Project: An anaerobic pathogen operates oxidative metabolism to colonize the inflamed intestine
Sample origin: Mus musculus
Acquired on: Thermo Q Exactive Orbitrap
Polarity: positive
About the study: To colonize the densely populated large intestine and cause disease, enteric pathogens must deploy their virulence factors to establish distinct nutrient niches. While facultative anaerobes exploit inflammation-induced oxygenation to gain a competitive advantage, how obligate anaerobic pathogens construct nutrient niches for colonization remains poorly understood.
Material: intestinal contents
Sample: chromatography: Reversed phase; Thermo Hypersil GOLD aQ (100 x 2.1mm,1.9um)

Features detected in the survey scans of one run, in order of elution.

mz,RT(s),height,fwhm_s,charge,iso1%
85.0846,1,1.6e6,3,-,-
118.0862,2,2.9e6,2,-,-
118.0861,3,2.9e6,2,-,-
118.0861,4,2.9e6,2,-,-
141.9587,4,1.2e6,2,-,-
113.9636,4,1.2e6,4,-,-
118.0861,6,3.0e6,4,-,-
113.9636,7,1.2e6,3,-,-
118.0862,7,2.9e6,2,-,-
106.0863,7,9.5e5,5,-,-
141.9586,9,1.3e6,3,-,-
98.5122,10,1.6e6,4,-,-
118.0862,10,3.1e6,2,-,-
106.0863,10,9.9e5,2,-,-
134.0812,10,8.5e5,8,-,-
141.9587,11,1.2e6,6,-,-
106.0863,12,9.0e5,3,-,-
134.0812,13,7.9e5,4,-,-
113.9636,14,1.2e6,2,-,-
98.5122,14,1.6e6,3,-,-
118.0861,15,3.2e6,4,-,-
106.0863,15,9.7e5,1,-,-
113.9636,16,1.2e6,1,-,-
118.0861,16,3.2e6,3,-,-
106.0862,16,1.0e6,1,-,-
85.0845,17,1.6e6,2,-,-
98.5123,17,1.4e6,1,-,-
113.9636,17,1.1e6,2,-,-
106.0863,17,9.2e5,1,-,-
98.5122,19,1.6e6,3,-,-
113.9636,20,1.1e6,6,-,-
106.0863,21,8.9e5,3,-,-
118.0861,21,3.0e6,3,-,-
106.0863,23,9.2e5,3,-,-
118.0861,23,3.0e6,2,-,-
85.0845,23,1.6e6,3,-,-
118.0862,25,2.9e6,1,-,-
106.0863,25,9.4e5,1,-,-
118.0862,26,2.9e6,1,-,-
98.5122,26,1.5e6,2,-,-
134.0812,27,8.1e5,1,-,-
113.9637,27,1.1e6,5,-,-
98.5122,29,1.5e6,2,-,-
118.0862,29,2.9e6,1,-,-
85.0846,29,1.5e6,2,-,-
113.9636,32,1.1e6,2,-,-
141.9587,33,1.2e6,34,-,-
113.9637,34,1.1e6,3,-,-
98.5122,34,1.4e6,1,-,-
118.0862,35,3.0e6,6,-,-
85.0846,35,1.5e6,6,-,-
106.0863,35,9.2e5,6,-,-
98.5122,36,1.5e6,3,-,-
113.9636,36,1.1e6,2,-,-
118.0862,37,3.0e6,2,-,-
113.9636,38,1.1e6,3,-,-
106.0863,38,9.0e5,4,-,-
118.0862,39,2.8e6,2,-,-
134.0812,39,8.1e5,13,-,-
98.5122,40,1.4e6,3,-,-
106.0863,41,9.2e5,1,-,-
113.9636,41,1.1e6,4,-,-
118.0861,42,2.9e6,2,-,-
98.5122,42,1.4e6,2,-,-
106.0863,42,9.2e5,2,-,-
90.5262,42,7.6e5,8,-,-
118.0861,44,3.0e6,1,1,6
98.5122,44,1.4e6,2,-,-
85.0846,46,1.4e6,2,-,-
113.9636,46,1.1e6,8,-,-
118.0861,46,2.9e6,3,-,-
98.5122,46,1.4e6,1,-,-
98.5122,47,1.4e6,2,-,-
106.0863,47,9.0e5,3,-,-
146.1652,47,3.3e6,1,-,-
118.0862,47,2.9e6,2,-,-
118.0862,48,2.8e6,3,-,-
129.1386,49,1.4e6,2,-,-
98.5122,49,1.2e6,1,-,-
118.0862,50,2.3e6,2,-,-
158.0029,50,8.8e5,4,-,-
82.5376,50,1.4e6,1,-,-
141.9587,50,1.1e6,8,-,-
151.0353,51,4.4e6,1,-,-
90.5262,51,3.5e6,1,-,-
83.5363,51,7.5e6,1,-,-
91.5427,51,1.5e6,1,-,-
123.0402,52,3.4e6,1,-,-
71.0291,52,3.6e6,1,-,-
168.0255,52,1.9e6,6,-,-
129.5943,52,1.6e6,7,-,-
167.0129,52,8.6e6,1,-,-
115.9640,52,4.9e6,3,-,-
129.1386,52,3.8e6,5,-,-
138.1076,52,2.4e6,6,-,-
117.9594,52,2.2e6,5,-,-
202.1914,52,1.6e6,6,-,-
129.0199,53,6.2e6,1,-,-
90.5073,53,4.4e6,3,-,-
162.9674,53,2.4e6,4,-,-
